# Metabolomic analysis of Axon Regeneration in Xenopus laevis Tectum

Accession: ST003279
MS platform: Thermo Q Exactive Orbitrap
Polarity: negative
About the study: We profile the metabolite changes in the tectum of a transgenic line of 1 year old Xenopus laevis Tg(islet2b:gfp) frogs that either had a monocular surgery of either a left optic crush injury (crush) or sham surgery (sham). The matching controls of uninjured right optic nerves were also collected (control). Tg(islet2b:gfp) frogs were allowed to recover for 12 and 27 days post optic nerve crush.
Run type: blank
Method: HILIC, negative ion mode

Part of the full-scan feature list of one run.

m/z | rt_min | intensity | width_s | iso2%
87.7288 | 3.33 | 2.0e3 | 20 | -
246.1249 | 3.37 | 1.4e4 | 14 | -
189.8919 | 3.37 | 2.2e3 | 51 | -
162.8353 | 3.41 | 5.3e3 | 70 | -
107.9847 | 3.41 | 4.7e3 | 38 | -
218.0989 | 3.41 | 3.8e3 | 20 | -
90.0086 | 3.41 | 3.5e3 | 45 | -
233.1124 | 3.41 | 2.4e3 | 57 | -
141.8943 | 3.41 | 2.3e3 | 26 | -
148.9512 | 3.45 | 1.7e4 | 22 | -
172.1474 | 3.50 | 7.6e3 | 11 | -
172.0637 | 3.50 | 6.0e3 | 9 | -
302.0286 | 3.50 | 5.3e3 | 31 | -
208.0695 | 3.50 | 4.8e3 | 18 | -
173.1077 | 3.50 | 3.1e3 | 45 | -
337.9958 | 3.50 | 2.6e3 | 83 | -
172.1031 | 3.50 | 2.4e3 | 40 | -
171.8311 | 3.50 | 2.2e3 | 22 | -
439.6848 | 3.55 | 2.1e4 | 11 | -
236.0960 | 3.55 | 2.1e4 | 80 | -
383.1577 | 3.55 | 2.1e4 | 18 | -
221.8523 | 3.55 | 2.1e4 | 9 | -
219.8552 | 3.55 | 2.0e4 | 14 | -
110.9990 | 3.55 | 2.0e4 | 29 | -
222.0802 | 3.55 | 2.0e4 | 94 | -
241.7579 | 3.55 | 1.8e4 | 16 | -
248.9607 | 3.55 | 1.8e4 | 9 | -
155.9698 | 3.55 | 1.7e4 | 31 | -
270.0655 | 3.55 | 1.7e4 | 27 | -
195.8157 | 3.55 | 1.6e4 | 14 | -
293.0897 | 3.55 | 1.6e4 | 14 | -
314.1127 | 3.55 | 1.5e4 | 29 | -
172.0934 | 3.55 | 1.3e4 | 16 | -
243.7554 | 3.55 | 1.2e4 | 64 | -
277.1309 | 3.55 | 1.2e4 | 18 | -
121.0034 | 3.55 | 1.1e4 | 78 | -
135.0191 | 3.55 | 1.1e4 | 59 | -
199.8100 | 3.55 | 9.1e3 | 22 | -
172.0273 | 3.55 | 9.1e3 | 16 | -
249.0995 | 3.55 | 8.6e3 | 59 | -
179.8413 | 3.55 | 8.3e3 | 15 | -
263.1153 | 3.55 | 8.0e3 | 18 | -
300.0316 | 3.55 | 7.8e3 | 18 | -
216.8768 | 3.55 | 7.7e3 | 14 | -
134.8686 | 3.55 | 7.6e3 | 14 | -
467.7161 | 3.55 | 7.4e3 | 51 | -
161.8751 | 3.55 | 7.3e3 | 9 | -
118.9298 | 3.55 | 7.0e3 | 22 | -
157.9668 | 3.55 | 6.7e3 | 18 | -
257.0468 | 3.55 | 6.6e3 | 15 | -
131.9894 | 3.55 | 6.6e3 | 66 | -
135.0038 | 3.55 | 6.2e3 | 27 | -
203.8441 | 3.55 | 6.1e3 | 18 | -
126.9041 | 3.55 | 5.5e3 | 14 | -
195.8170 | 3.55 | 5.2e3 | 16 | -
192.0510 | 3.55 | 5.2e3 | 11 | -
131.0353 | 3.55 | 5.0e3 | 12 | -
117.0196 | 3.55 | 4.9e3 | 14 | -
182.0220 | 3.55 | 4.7e3 | 52 | -
140.9119 | 3.55 | 4.3e3 | 18 | -
300.0936 | 3.55 | 4.2e3 | 70 | -
164.9280 | 3.55 | 3.3e3 | 20 | -
184.8861 | 3.55 | 3.3e3 | 16 | -
395.1761 | 3.55 | 3.2e3 | 95 | -
259.0439 | 3.55 | 3.1e3 | 39 | -
132.0194 | 3.55 | 2.9e3 | 27 | -
199.8457 | 3.55 | 2.6e3 | 20 | -
208.7863 | 3.55 | 2.5e3 | 18 | -
114.0163 | 3.55 | 2.5e3 | 13 | -
231.9838 | 3.55 | 2.4e3 | 109 | -
115.0027 | 3.60 | 3.0e3 | 16 | -
84.9572 | 3.60 | 2.3e3 | 22 | -
301.0998 | 3.60 | 2.0e3 | 15 | -
94.0035 | 3.60 | 1.9e3 | 15 | -
195.8381 | 3.60 | 1.9e3 | 16 | -
429.1451 | 3.60 | 1.8e3 | 18 | -
312.1725 | 3.60 | 1.8e3 | 15 | -
113.0017 | 3.60 | 1.2e3 | 18 | -
197.8356 | 3.63 | 2.4e3 | 29 | -
172.1102 | 3.67 | 6.3e3 | 27 | -
300.0007 | 3.67 | 2.2e3 | 18 | -
148.9514 | 3.70 | 6.0e3 | 11 | -
217.8654 | 3.70 | 2.4e3 | 57 | -
117.0183 | 3.77 | 6.8e3 | 108 | -
288.0876 | 3.77 | 2.6e3 | 18 | -
134.8612 | 3.80 | 1.9e4 | 14 | -
126.9349 | 3.80 | 1.8e4 | 77 | -
128.9320 | 3.80 | 1.2e4 | 91 | -
90.9792 | 3.80 | 5.3e3 | 23 | -
228.7986 | 3.80 | 5.3e3 | 50 | -
131.0352 | 3.80 | 4.3e3 | 14 | -
114.0164 | 3.80 | 2.8e3 | 46 | -
226.9659 | 3.80 | 1.6e3 | 14 | -
172.1481 | 3.85 | 6.3e3 | 29 | -
132.8611 | 3.85 | 5.7e3 | 39 | -
197.8169 | 3.85 | 3.2e3 | 50 | -
113.0168 | 3.85 | 2.9e3 | 25 | -
161.8645 | 3.85 | 2.5e3 | 23 | -
310.7336 | 3.85 | 2.0e3 | 16 | -
227.8942 | 3.85 | 1.9e3 | 14 | -
112.9870 | 3.90 | 9.4e3 | 14 | -
194.8552 | 3.90 | 2.0e3 | 21 | -
195.8058 | 3.93 | 1.2e4 | 17 | -
172.0651 | 3.93 | 5.0e3 | 53 | -
172.1000 | 3.93 | 3.9e3 | 18 | -
258.0563 | 3.93 | 2.9e3 | 61 | -
172.0548 | 3.93 | 2.7e3 | 34 | -
137.9091 | 3.93 | 2.0e3 | 16 | -
172.1112 | 3.97 | 5.2e3 | 42 | -
180.9727 | 4.00 | 2.2e4 | 9 | -
158.9779 | 4.00 | 2.1e4 | 37 | -
142.8958 | 4.00 | 2.0e4 | 11 | -
197.8022 | 4.00 | 1.7e4 | 46 | -
239.7604 | 4.00 | 1.2e4 | 64 | -
248.9608 | 4.00 | 1.2e4 | 19 | -
423.2078 | 4.00 | 7.3e3 | 30 | -
180.8130 | 4.00 | 7.2e3 | 44 | -
316.9483 | 4.00 | 7.0e3 | 27 | -
130.9558 | 4.00 | 6.5e3 | 23 | -
245.7929 | 4.00 | 6.1e3 | 23 | -
272.0626 | 4.00 | 6.1e3 | 11 | -
191.9313 | 4.00 | 6.1e3 | 42 | -
196.9467 | 4.00 | 6.0e3 | 19 | -
129.9750 | 4.00 | 5.4e3 | 21 | -
335.9988 | 4.00 | 5.1e3 | 35 | -
308.9646 | 4.00 | 5.0e3 | 50 | -
195.8838 | 4.00 | 4.1e3 | 30 | -
288.0882 | 4.00 | 3.9e3 | 35 | -
245.7525 | 4.00 | 3.5e3 | 32 | -
243.7957 | 4.00 | 3.4e3 | 93 | -
150.9409 | 4.00 | 3.2e3 | 26 | -
87.7224 | 4.00 | 3.0e3 | 36 | -
112.9969 | 4.00 | 2.8e3 | 37 | -
164.1016 | 4.00 | 2.8e3 | 41 | -
160.9754 | 4.00 | 2.8e3 | 27 | -
379.1088 | 4.00 | 2.4e3 | 47 | -
208.8370 | 4.00 | 2.1e3 | 9 | -
350.0083 | 4.00 | 2.1e3 | 11 | -
309.9587 | 4.05 | 1.9e4 | 42 | 15
387.0785 | 4.05 | 6.5e3 | 25 | -
518.0749 | 4.05 | 6.3e3 | 25 | -
238.0931 | 4.05 | 6.3e3 | 63 | -
245.9889 | 4.05 | 6.0e3 | 126 | -
225.8971 | 4.05 | 5.8e3 | 70 | -
436.0718 | 4.05 | 5.0e3 | 25 | -
232.7641 | 4.05 | 4.9e3 | 32 | -
247.8903 | 4.05 | 4.8e3 | 37 | -
167.8361 | 4.08 | 8.1e3 | 34 | -
208.9875 | 4.08 | 6.7e3 | 48 | -
91.0110 | 4.08 | 3.7e3 | 44 | -
233.8162 | 4.08 | 3.6e3 | 42 | -
207.9309 | 4.08 | 2.5e3 | 40 | -
231.8293 | 4.08 | 2.0e3 | 30 | -
195.8043 | 4.12 | 9.3e3 | 16 | -
179.8618 | 4.12 | 7.1e3 | 53 | -
172.0951 | 4.12 | 6.9e3 | 44 | -
172.0637 | 4.12 | 6.6e3 | 9 | -
208.0691 | 4.12 | 3.3e3 | 23 | -
112.9722 | 4.12 | 3.2e3 | 48 | -
220.0991 | 4.12 | 3.2e3 | 23 | -
134.8803 | 4.12 | 3.0e3 | 44 | -
140.9852 | 4.12 | 2.9e3 | 48 | -
145.0498 | 4.12 | 2.6e3 | 14 | -
204.9437 | 4.16 | 2.1e4 | 37 | -
187.1066 | 4.16 | 1.7e4 | 52 | -
145.9409 | 4.16 | 1.6e4 | 34 | -
284.0812 | 4.16 | 1.4e4 | 32 | -
162.9021 | 4.16 | 1.3e4 | 61 | -
258.9162 | 4.16 | 1.2e4 | 42 | -
132.8703 | 4.16 | 1.2e4 | 26 | -
159.8781 | 4.16 | 1.2e4 | 12 | -
208.8265 | 4.16 | 1.1e4 | 40 | -
210.8237 | 4.16 | 1.1e4 | 30 | -
141.8672 | 4.16 | 1.1e4 | 32 | -
180.8118 | 4.16 | 1.0e4 | 21 | -
211.8056 | 4.16 | 9.9e3 | 27 | -
238.8582 | 4.16 | 9.7e3 | 30 | -
162.8346 | 4.16 | 9.5e3 | 25 | -
224.8268 | 4.16 | 8.4e3 | 42 | -
170.8327 | 4.16 | 8.3e3 | 23 | -
248.8872 | 4.16 | 8.0e3 | 55 | -
203.9469 | 4.16 | 7.7e3 | 34 | -
112.9819 | 4.16 | 7.2e3 | 30 | -
159.8594 | 4.16 | 7.0e3 | 23 | -
161.8751 | 4.16 | 6.6e3 | 25 | -
240.8554 | 4.16 | 6.4e3 | 44 | -
143.8642 | 4.16 | 6.2e3 | 42 | -
131.0354 | 4.16 | 5.9e3 | 32 | -
210.0711 | 4.16 | 5.8e3 | 94 | -
257.9193 | 4.16 | 5.8e3 | 42 | -
168.8357 | 4.16 | 5.7e3 | 30 | -
135.0749 | 4.16 | 5.5e3 | 59 | -
215.7997 | 4.16 | 5.3e3 | 42 | -
335.8625 | 4.16 | 5.1e3 | 21 | -
90.9935 | 4.16 | 5.0e3 | 66 | -
172.8296 | 4.16 | 5.0e3 | 18 | -
183.9198 | 4.16 | 4.9e3 | 34 | -
183.8478 | 4.16 | 4.7e3 | 46 | -
206.7890 | 4.16 | 4.4e3 | 46 | -
204.7913 | 4.16 | 4.4e3 | 48 | -
